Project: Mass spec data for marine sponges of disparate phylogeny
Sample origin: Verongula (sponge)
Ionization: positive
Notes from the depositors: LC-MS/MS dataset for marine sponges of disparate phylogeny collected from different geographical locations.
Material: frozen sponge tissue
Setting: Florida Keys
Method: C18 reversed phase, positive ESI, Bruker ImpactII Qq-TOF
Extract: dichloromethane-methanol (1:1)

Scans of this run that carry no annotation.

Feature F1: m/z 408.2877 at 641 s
BEGIN PEAKS
    85.0291: 7
    159.0760: 5
    296.2951: 100
    297.2979: 20
END PEAKS

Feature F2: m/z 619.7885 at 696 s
BEGIN PEAKS
    95.0613: 18
    112.0874: 100
    282.2798: 31
    364.1161: 28
    365.1156: 45
    366.1145: 25
    395.3680: 18
    540.0053: 27
    617.3072: 31
END PEAKS

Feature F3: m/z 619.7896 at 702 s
BEGIN PEAKS
    95.0604: 35
    112.0873: 100
    282.2797: 35
    365.1146: 55
    366.1156: 26
    540.0054: 36
    617.3055: 37
END PEAKS

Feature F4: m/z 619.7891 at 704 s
BEGIN PEAKS
    95.0608: 22
    112.0872: 100
    540.0071: 32
    617.3098: 38
END PEAKS

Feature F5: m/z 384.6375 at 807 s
BEGIN PEAKS
    95.0609: 10
    138.0665: 5
    355.2244: 100
    356.2283: 10
    383.0541: 5
END PEAKS

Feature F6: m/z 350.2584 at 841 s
BEGIN PEAKS
    131.0023: 11
    196.9601: 11
    211.9829: 61
    213.9810: 38
    239.2374: 45
    275.8783: 27
    277.8757: 47
    290.9013: 42
    292.8994: 100
    313.2738: 61
    314.2746: 13
    331.2833: 16
    350.2591: 45
END PEAKS

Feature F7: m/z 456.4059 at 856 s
BEGIN PEAKS
    85.0291: 49
    456.4052: 100
END PEAKS

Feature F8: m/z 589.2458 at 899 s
BEGIN PEAKS
    435.3844: 19
    436.3873: 6
    485.2344: 10
    529.2244: 14
    530.2309: 10
    531.2335: 5
    533.2570: 13
    589.2454: 100
END PEAKS

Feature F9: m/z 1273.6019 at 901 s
BEGIN PEAKS
    581.2426: 36
    582.2469: 12
    637.3052: 100
    638.3088: 35
    639.3116: 7
    1273.6007: 10
END PEAKS

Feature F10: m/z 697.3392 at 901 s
BEGIN PEAKS
    147.1178: 6
    184.0733: 28
    337.0239: 17
    393.0861: 27
    394.0878: 4
    525.1804: 26
    526.1844: 7
    581.2426: 54
    582.2457: 16
    637.3049: 100
    638.3090: 36
    639.3121: 9
    659.2867: 65
    660.2901: 10
END PEAKS

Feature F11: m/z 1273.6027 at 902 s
BEGIN PEAKS
    581.2424: 36
    582.2458: 12
    637.3047: 100
    638.3083: 34
    639.3107: 7
    1273.5994: 10
END PEAKS

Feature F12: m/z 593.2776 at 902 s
BEGIN PEAKS
    129.0547: 4
    435.3831: 15
    436.3861: 6
    461.2312: 3
    505.2242: 4
    533.2551: 20
    534.2576: 7
    590.2485: 11
    590.4173: 6
    591.2545: 9
    593.2750: 100
END PEAKS

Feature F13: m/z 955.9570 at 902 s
BEGIN PEAKS
    581.2430: 29
    582.2456: 8
    637.3049: 100
    638.3082: 37
    639.3117: 7
END PEAKS

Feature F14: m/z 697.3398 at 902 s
BEGIN PEAKS
    147.1170: 6
    184.0737: 17
    337.0241: 17
    393.0861: 26
    394.0882: 6
    469.1171: 5
    525.1805: 25
    526.1850: 7
    581.2432: 53
    582.2460: 19
    637.3049: 100
    638.3087: 36
    639.3134: 8
    659.2868: 80
    660.2898: 10
    697.3371: 5
END PEAKS

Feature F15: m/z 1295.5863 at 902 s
BEGIN PEAKS
    637.3051: 23
    638.3077: 12
    659.2865: 100
    660.2897: 36
    661.2939: 6
    1295.5824: 7
END PEAKS

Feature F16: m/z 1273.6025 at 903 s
BEGIN PEAKS
    581.2426: 40
    582.2465: 12
    637.3054: 100
    638.3087: 35
    639.3126: 7
    1273.6013: 9
END PEAKS

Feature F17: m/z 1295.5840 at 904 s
BEGIN PEAKS
    204.0870: 4
    637.3063: 17
    638.3091: 11
    659.2870: 100
    660.2902: 37
    661.2957: 7
    1295.5847: 9
END PEAKS

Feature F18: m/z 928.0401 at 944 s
BEGIN PEAKS
    184.0734: 7
    268.2639: 100
    269.2678: 17
    278.8828: 5
    376.9501: 24
    378.9480: 40
    379.9519: 5
    380.9460: 18
    403.9621: 5
    405.9588: 9
    407.9564: 4
    587.1487: 18
    588.1528: 4
    589.1464: 40
    590.1487: 12
    591.1456: 17
    614.1594: 8
    616.1569: 15
    618.1553: 7
END PEAKS

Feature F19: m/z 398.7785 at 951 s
BEGIN PEAKS
    86.0969: 10
    124.9999: 13
    184.0734: 100
    398.7783: 50
END PEAKS

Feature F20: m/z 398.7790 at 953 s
BEGIN PEAKS
    86.0972: 11
    125.0002: 15
    184.0732: 100
    185.0765: 4
    371.2572: 4
    398.7772: 54
END PEAKS

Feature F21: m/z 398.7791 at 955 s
BEGIN PEAKS
    86.0971: 10
    95.0605: 4
    125.0000: 12
    184.0734: 100
    185.0760: 4
    371.2574: 7
    398.7782: 49
END PEAKS

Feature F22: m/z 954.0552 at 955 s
BEGIN PEAKS
    294.2792: 100
    294.8786: 5
    295.2826: 20
    376.9497: 19
    378.9478: 44
    379.9510: 6
    380.9459: 18
    403.9612: 5
    405.9587: 9
    407.9567: 4
    613.1639: 18
    614.1663: 6
    615.1613: 39
    616.1644: 13
    617.1603: 19
    618.1646: 4
    640.1760: 8
    642.1732: 17
    643.1758: 6
    644.1711: 8
END PEAKS

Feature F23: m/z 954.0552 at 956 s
BEGIN PEAKS
    278.8834: 5
    294.2789: 100
    294.8776: 6
    295.2827: 19
    376.9499: 23
    378.9470: 48
    379.9506: 7
    380.9456: 16
    403.9597: 5
    405.9587: 9
    407.9552: 5
    613.1627: 17
    614.1675: 6
    615.1612: 41
    616.1642: 11
    617.1598: 19
    618.1633: 4
    640.1728: 8
    642.1721: 18
    643.1755: 5
    644.1715: 8
END PEAKS

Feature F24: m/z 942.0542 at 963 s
BEGIN PEAKS
    278.8833: 6
    282.2792: 100
    283.2821: 20
    294.8785: 4
    376.9497: 20
    378.9476: 45
    379.9505: 6
    380.9458: 18
    403.9608: 5
    405.9588: 10
    601.1630: 18
    602.1665: 6
    603.1618: 41
    604.1644: 11
    605.1599: 18
    606.1638: 4
    628.1749: 8
    630.1723: 17
    631.1765: 6
    632.1711: 7
END PEAKS

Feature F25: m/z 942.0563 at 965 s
BEGIN PEAKS
    278.8841: 6
    282.2789: 100
    283.2824: 19
    376.9496: 21
    378.9472: 44
    379.9501: 6
    380.9453: 17
    403.9600: 5
    405.9582: 10
    407.9563: 4
    601.1634: 20
    602.1664: 7
    603.1612: 44
    604.1648: 12
    605.1598: 19
    606.1629: 5
    628.1747: 8
    630.1724: 19
    631.1756: 6
    632.1709: 8
END PEAKS

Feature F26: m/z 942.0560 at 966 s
BEGIN PEAKS
    278.8838: 6
    282.2790: 100
    283.2823: 20
    376.9493: 20
    378.9473: 43
    379.9507: 6
    380.9452: 19
    403.9603: 5
    405.9583: 11
    407.9558: 4
    601.1637: 15
    602.1667: 5
    603.1613: 32
    604.1649: 9
    605.1602: 14
    628.1744: 6
    630.1725: 13
    631.1758: 4
    632.1707: 6
END PEAKS

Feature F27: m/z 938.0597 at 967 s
BEGIN PEAKS
    276.8860: 5
    278.8837: 5
    282.2789: 100
    283.2826: 12
    376.9495: 36
    378.9472: 40
    380.9459: 7
    403.9596: 9
    405.9586: 9
    601.1633: 35
    602.1666: 9
    603.1614: 41
    604.1639: 7
    605.1602: 7
    628.1740: 13
    630.1727: 17
END PEAKS

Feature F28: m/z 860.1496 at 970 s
BEGIN PEAKS
    138.0548: 6
    184.0730: 43
    198.9752: 5
    200.9732: 5
    204.0863: 19
    294.2791: 100
    295.2813: 23
    376.9492: 18
    378.9478: 38
    379.9517: 5
    380.9449: 18
    613.1628: 8
    615.1624: 17
    616.1641: 5
    617.1575: 9
    679.4904: 4
    858.1499: 17
    860.1495: 18
END PEAKS

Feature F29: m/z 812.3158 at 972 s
BEGIN PEAKS
    138.0665: 15
    184.0734: 100
    185.0766: 5
    366.3734: 23
    367.3769: 6
    796.5490: 5
    810.3167: 6
    810.5674: 5
    812.3146: 12
END PEAKS

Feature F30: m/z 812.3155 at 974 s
BEGIN PEAKS
    95.0605: 4
    138.0661: 12
    184.0732: 100
    185.0763: 6
    366.3728: 20
    367.3760: 5
    810.3159: 4
    810.5655: 9
    812.3149: 11
END PEAKS
